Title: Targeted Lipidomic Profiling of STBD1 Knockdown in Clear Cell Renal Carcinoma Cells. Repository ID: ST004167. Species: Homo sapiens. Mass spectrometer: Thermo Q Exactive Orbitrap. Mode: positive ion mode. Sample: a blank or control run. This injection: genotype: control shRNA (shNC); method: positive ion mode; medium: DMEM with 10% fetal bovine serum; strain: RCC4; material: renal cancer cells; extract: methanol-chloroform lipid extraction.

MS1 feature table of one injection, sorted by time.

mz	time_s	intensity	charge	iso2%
557.8067	285	2.9e4	-	-
553.8042	285	2.7e4	-	-
251.1636	285	2.7e4	-	-
662.3367	285	2.5e4	-	-
724.4075	285	2.5e4	-	-
356.2790	285	2.4e4	-	-
701.9578	285	2.3e4	-	-
322.8867	285	2.3e4	-	-
290.2113	285	2.3e4	-	-
248.1642	285	2.1e4	-	-
604.9562	285	2.1e4	-	-
743.8135	285	1.9e4	-	-
221.1533	285	1.9e4	-	-
356.3523	285	1.9e4	-	-
294.9388	285	1.8e4	-	-
243.1590	285	1.7e4	-	-
565.2481	287	1.1e5	1	-
664.3527	287	9.0e4	-	-
725.8722	287	5.2e4	-	-
1279.5724	287	4.4e4	1	-
269.2472	287	3.7e4	-	-
986.2347	287	3.5e4	-	-
677.5084	287	3.2e4	-	-
711.2796	287	3.1e4	-	-
440.2172	287	3.0e4	-	-
726.2067	287	3.0e4	-	-
239.2003	287	2.9e4	-	-
600.4370	287	2.7e4	-	-
284.8700	287	2.3e4	-	-
237.1483	287	1.8e4	-	-
258.0974	287	1.7e4	-	-
228.2321	289	3.0e4	-	-
637.3055	289	2.6e4	-	-
666.4614	289	2.5e4	-	-
207.1378	289	2.5e4	-	-
601.3911	289	2.3e4	-	-
904.6932	289	2.1e4	-	-
371.2429	289	1.8e4	-	-
407.3856	290	3.4e5	1	-
662.8332	290	1.3e5	-	-
558.5650	290	6.6e4	-	-
234.2215	290	2.6e4	-	-
252.2318	290	2.1e4	-	-
357.2271	290	1.9e4	-	-
557.5619	292	1.1e5	-	-
531.4499	292	6.1e4	-	-
226.9002	292	1.9e4	-	-
491.4573	294	8.8e4	1	-
425.1977	294	5.3e4	-	-
426.4669	295	2.1e5	1	-
816.6412	295	2.5e4	-	-
518.3762	297	3.4e5	1	6
511.2743	297	1.6e5	1	-
662.4984	297	1.2e5	1	-
490.3451	297	5.6e4	1	-
663.8359	297	2.1e4	-	-
711.8656	297	1.8e4	-	-
453.2291	298	3.3e5	1	-
517.3557	298	2.2e5	1	-
439.2135	298	2.0e5	-	-
532.3921	298	1.7e5	1	-
352.1084	298	1.5e5	-	-
504.3605	298	1.3e5	1	-
546.4076	298	1.2e5	1	-
663.1674	298	1.0e5	-	-
531.3717	298	9.4e4	1	20
417.2555	298	7.5e4	-	-
984.7307	298	7.5e4	2	-
338.0926	298	6.7e4	-	-
536.3272	298	2.1e4	-	-
464.4315	298	1.8e4	-	-
453.1678	300	3.4e4	1	-
772.6158	303	2.2e4	1	-
451.4992	305	4.3e4	1	-
368.4255	307	2.1e5	1	4
340.3578	307	5.7e4	1	-
728.5893	308	2.7e4	1	-
681.8465	310	1.0e5	3	-
326.3421	310	7.8e4	1	-
1013.7541	310	5.4e4	2	-
267.7647	312	1.9e4	-	-
684.5633	314	3.1e4	1	-
625.4113	315	4.0e4	1	-
642.4377	317	5.3e4	1	-
386.3996	317	1.9e4	-	-
683.4644	317	1.8e4	-	-
703.2156	319	2.3e4	-	-
704.2133	319	2.0e4	-	-
467.2449	319	1.7e4	-	-
367.3187	320	4.6e4	-	-
640.5369	320	4.6e4	1	-
702.2152	320	2.6e4	-	-
528.4996	322	4.9e4	-	-
312.3263	322	3.6e4	-	-
422.3034	322	3.1e4	-	-
606.4503	322	3.1e4	1	-
701.1939	324	8.7e4	3	-
385.2738	324	6.8e4	-	-
1042.7733	324	4.0e4	2	-
550.4817	324	2.5e4	-	-
635.6068	324	2.2e4	-	-
558.5233	324	1.9e4	-	-
596.5107	325	4.9e4	1	-
613.6251	325	3.4e4	1	-
630.4963	327	2.5e4	-	-
546.5226	327	1.8e4	-	-
889.5004	329	2.0e4	-	-
588.4541	330	2.3e5	1	-
371.1014	330	1.5e5	1	15
509.3162	330	4.4e4	-	-
1071.7936	330	3.2e4	2	-
386.2775	330	2.2e4	-	-
574.4388	332	1.3e5	1	-
294.9518	332	9.5e4	-	-
451.3760	332	9.2e4	-	-
216.9227	332	9.2e4	-	-
720.5407	332	7.5e4	3	-
552.4836	332	7.4e4	-	-
340.3575	332	7.1e4	1	-
355.0698	332	6.4e4	-	-
337.3431	332	5.3e4	-	-
679.4355	332	5.0e4	1	-
558.2697	332	4.7e4	-	-
280.8902	332	3.8e4	-	-
849.5066	332	3.8e4	1	-
884.5447	332	3.6e4	1	-
420.8853	332	3.5e4	-	-
532.3915	332	3.3e4	-	-
268.2634	332	3.2e4	-	-
488.3950	332	3.2e4	-	-
463.3209	332	2.9e4	-	-
202.1075	332	2.9e4	-	-
202.5746	332	2.7e4	-	-
890.5015	332	2.6e4	-	-
218.9197	332	2.4e4	-	-
212.2009	332	2.4e4	-	-
867.5178	332	2.4e4	-	-
226.9003	332	2.4e4	-	-
261.2214	332	2.3e4	-	-
538.3874	332	2.3e4	-	-
911.4815	332	2.3e4	-	-
326.3414	332	2.2e4	-	-
281.2112	332	2.2e4	-	-
560.8722	332	2.1e4	-	-
376.3188	332	2.0e4	-	-
452.8450	332	1.9e4	-	-
235.1692	332	1.8e4	-	-
328.3211	332	1.8e4	-	-
686.2025	332	1.8e4	-	-
327.2016	332	1.7e4	-	-
441.8872	332	1.7e4	-	-
406.3295	334	3.9e5	1	4
288.9220	334	3.4e5	1	-
422.2938	334	2.1e5	1	-
226.9514	334	2.0e5	-	-
437.1938	334	1.4e5	1	-
338.3631	334	1.2e5	-	-
340.3211	334	1.1e5	1	-
282.2791	334	1.1e5	1	-
220.9345	334	9.2e4	-	-
278.8933	334	8.6e4	-	-
424.8970	334	8.1e4	-	-
338.3584	334	7.9e4	-	-
411.3832	334	7.3e4	-	-
490.2817	334	7.3e4	-	-
350.2667	334	5.8e4	1	-
697.6582	334	5.7e4	-	-
303.3043	334	5.3e4	-	-
540.4476	334	5.2e4	-	-
759.6284	334	4.9e4	-	-
492.8845	334	4.7e4	-	-
254.2477	334	4.5e4	-	-
614.4844	334	4.5e4	1	-
226.1799	334	4.3e4	-	-
430.9141	334	4.1e4	-	-
295.9565	334	4.1e4	-	-
584.4739	334	3.7e4	-	-
418.8801	334	3.6e4	-	-
480.2531	334	3.5e4	-	-
393.3729	334	3.5e4	-	-
376.2975	334	3.4e4	-	-
684.2032	334	3.3e4	-	-
346.8806	334	3.3e4	-	-
486.8677	334	2.9e4	-	-
243.9417	334	2.9e4	-	-
240.2320	334	2.9e4	-	-
571.4617	334	2.8e4	-	-
772.5497	334	2.8e4	-	-
392.3137	334	2.7e4	-	-
336.3261	334	2.5e4	-	-
328.8337	334	2.5e4	-	-
363.3104	334	2.3e4	-	-
482.8560	334	2.3e4	-	-
374.3029	334	2.3e4	-	-
466.3747	334	2.3e4	-	-
774.5645	334	2.2e4	1	-
576.4187	334	2.2e4	-	-
304.8958	334	2.1e4	-	-
305.9122	334	2.1e4	-	-
408.8515	334	2.0e4	-	-
628.4997	334	1.9e4	-	-
294.8789	334	1.9e4	-	-
313.2010	334	1.8e4	-	-
586.4688	335	3.2e5	1	-
350.8925	335	5.0e4	-	-
356.9095	335	4.2e4	-	-
272.9443	335	3.3e4	-	-
306.8948	335	3.2e4	-	-
311.2580	335	3.1e4	-	-
282.9050	335	2.7e4	-	-
454.4983	335	2.5e4	-	-
385.3506	335	2.3e4	-	-
785.6040	335	2.2e4	1	-
404.8395	335	1.9e4	-	-
344.3160	335	1.9e4	-	-
258.0976	335	1.8e4	-	-
562.4025	335	1.7e4	-	-
266.1728	337	3.6e4	-	-
798.5647	337	3.3e4	1	-
740.2228	337	2.7e4	-	-
822.5641	337	2.1e4	1	-
372.3473	337	2.1e4	-	-
587.3928	337	1.8e4	-	-
352.3207	337	1.7e4	-	-
508.4579	339	5.3e4	1	-
366.3231	339	4.2e4	-	-
459.2497	339	2.7e4	-	-
502.3169	339	2.1e4	-	-
429.4055	339	1.8e4	-	-
473.2653	340	2.5e4	-	-
539.5326	340	2.3e4	-	-
739.8886	342	2.0e4	1	-
535.5183	343	4.4e4	-	-
469.5098	345	7.2e4	1	-
557.5627	345	2.8e4	-	-
464.4317	345	2.4e4	-	-
650.4765	345	2.3e4	-	-
673.5290	345	2.1e4	-	-
955.5705	350	3.8e5	1	22
939.5967	350	3.1e5	1	22
934.6415	350	2.5e5	1	21
528.4992	350	1.5e5	1	-
550.4811	350	4.4e4	1	-
506.4550	352	1.4e5	1	-
425.1976	352	5.1e4	-	-
441.2981	352	2.8e4	-	-
759.5706	352	1.7e4	-	-
539.5516	353	2.3e4	-	-
420.4053	353	2.1e4	-	-
340.3577	357	8.8e4	1	-
676.4914	357	1.7e4	-	-
400.4151	358	1.9e4	-	-
629.6198	360	4.8e4	1	-
422.3033	361	3.5e4	1	-
541.4511	361	1.7e4	-	-
653.4417	363	3.2e5	1	10
675.4236	363	2.8e5	1	12
691.3975	363	2.1e5	1	14
740.5465	363	1.8e5	1	12
754.5623	363	1.7e5	1	16
519.3686	363	1.6e5	1	-
698.5020	363	1.3e5	1	14
711.4948	363	1.3e5	1	-
506.4550	363	9.2e4	-	-
697.4790	363	8.8e4	-	-
712.5164	363	8.5e4	1	-
501.3580	363	8.4e4	1	-
726.5313	363	6.9e4	1	-
385.2946	363	6.6e4	1	-
684.4838	363	6.0e4	1	-
337.3465	363	5.3e4	-	-
547.5200	363	2.8e4	-	-
566.4552	363	2.3e4	-	-
586.5408	363	2.2e4	-	-
587.5130	363	2.1e4	-	-
325.2736	365	2.0e4	-	-
453.1680	366	3.0e4	-	-
822.4828	368	5.8e4	1	-
801.5527	368	2.0e4	-	-
585.5938	370	1.6e5	1	9
618.4656	371	9.8e4	1	-
517.3453	371	9.5e4	1	-
475.2985	371	5.8e4	1	-
604.4497	371	4.4e4	1	-
539.3270	371	3.7e4	-	-
562.4032	371	1.9e4	-	-
468.4781	373	4.8e4	1	-
792.5755	373	2.0e4	1	-
454.4987	374	1.1e5	1	-
776.5808	374	9.3e4	1	14
611.6095	379	3.4e4	1	-
774.5649	379	2.6e4	1	-
997.5810	379	2.3e4	-	-
976.6521	379	2.1e4	1	-
622.5388	381	5.3e4	1	-
802.5959	381	3.4e4	1	18
491.4577	381	3.2e4	-	-
573.4973	381	2.5e4	-	-
600.5569	383	9.4e4	1	-
368.3887	386	2.5e5	1	-
752.5224	386	4.3e4	-	-
261.1309	386	2.5e4	-	-
413.2664	388	1.0e5	-	-
414.8679	388	5.4e4	-	-
623.5039	388	5.3e4	-	-
362.9262	388	4.9e4	-	-
299.2214	388	3.8e4	-	-
800.5807	388	3.4e4	-	-
304.2997	388	2.9e4	-	-
252.2321	388	2.5e4	-	-
306.8521	388	2.4e4	-	-
328.2564	388	2.3e4	-	-
244.8705	388	2.1e4	-	-
385.2942	389	1.1e5	-	-
533.3477	389	5.0e4	-	-
399.3082	389	3.7e4	-	-
527.4349	389	3.7e4	-	-
729.5317	389	3.6e4	-	-
285.2422	389	3.6e4	-	-
406.2541	389	3.3e4	-	-
309.2056	389	3.3e4	-	-
397.2946	389	3.2e4	-	-
795.5164	389	2.9e4	-	-
314.2771	389	2.9e4	-	-
225.1846	389	2.6e4	-	-
280.2633	389	2.6e4	-	-
242.1203	389	2.6e4	-	-
335.9780	389	2.5e4	-	-
223.2054	389	2.3e4	-	-
219.1743	389	2.1e4	-	-
271.1536	389	2.1e4	-	-
206.1539	389	1.9e4	-	-
285.1698	389	1.8e4	-	-
291.2723	389	1.8e4	-	-
519.3684	391	3.2e5	1	-
696.4831	391	1.0e5	-	-
578.5119	391	9.6e4	1	-
498.4883	391	8.6e4	1	-
512.4159	391	7.4e4	-	-
652.4790	391	4.7e4	-	-
428.3852	391	4.3e4	-	-
346.8804	391	4.2e4	-	-
270.2424	391	3.4e4	-	-
1113.5995	391	3.2e4	-	-
272.9696	391	3.2e4	-	-
245.1381	391	3.0e4	-	-
410.8566	391	2.5e4	-	-
262.2529	391	2.5e4	-	-
227.1639	391	2.4e4	-	-
488.8724	391	2.2e4	-	-
388.2539	391	2.1e4	-	-
222.1487	391	2.1e4	-	-
211.1328	391	2.0e4	-	-
248.1644	391	2.0e4	-	-
229.1070	391	2.0e4	-	-
327.2889	391	2.0e4	-	-
294.9390	391	1.9e4	-	-
243.1589	391	1.9e4	-	-
618.4648	393	3.4e5	1	-
492.3239	393	3.0e5	1	-
339.2893	393	2.4e5	1	-
1378.7846	393	2.3e5	1	34
385.2737	393	1.8e5	1	-
553.3422	393	1.2e5	-	-
576.4187	393	1.2e5	-	-
419.2347	393	8.5e4	-	-
843.5152	393	8.4e4	1	-
590.4346	393	7.0e4	-	-
604.4499	393	6.7e4	-	-
865.4971	393	6.5e4	-	-
497.2791	393	6.2e4	-	-
392.3886	393	5.6e4	-	-
562.4025	393	5.0e4	-	-
819.2887	393	4.6e4	-	-
284.8699	393	3.3e4	-	-
412.4149	393	2.6e4	-	-
283.2824	393	2.3e4	-	-
213.1482	393	2.2e4	-	-
305.9118	393	2.2e4	-	-
297.2060	393	2.1e4	-	-
222.1120	393	2.1e4	-	-
383.2785	393	1.8e4	-	-
838.5599	394	8.5e4	1	-
575.3971	394	7.7e4	-	-
821.5336	394	6.9e4	1	-
535.3559	394	5.3e4	-	-
589.4139	394	2.5e4	-	-
414.4308	399	4.9e4	-	-
717.5550	399	2.0e4	-	-
777.5079	399	1.9e4	-	-
1153.7224	401	3.0e5	1	25
1175.7043	401	1.6e5	1	28
1197.6863	401	7.9e4	1	-
700.5732	401	6.6e4	1	-
608.4658	401	6.6e4	1	10
520.5096	401	6.4e4	1	-
682.5625	401	5.0e4	1	-
1135.7121	401	3.7e4	1	-
473.2654	401	2.5e4	1	-
862.6267	401	2.0e4	-	-
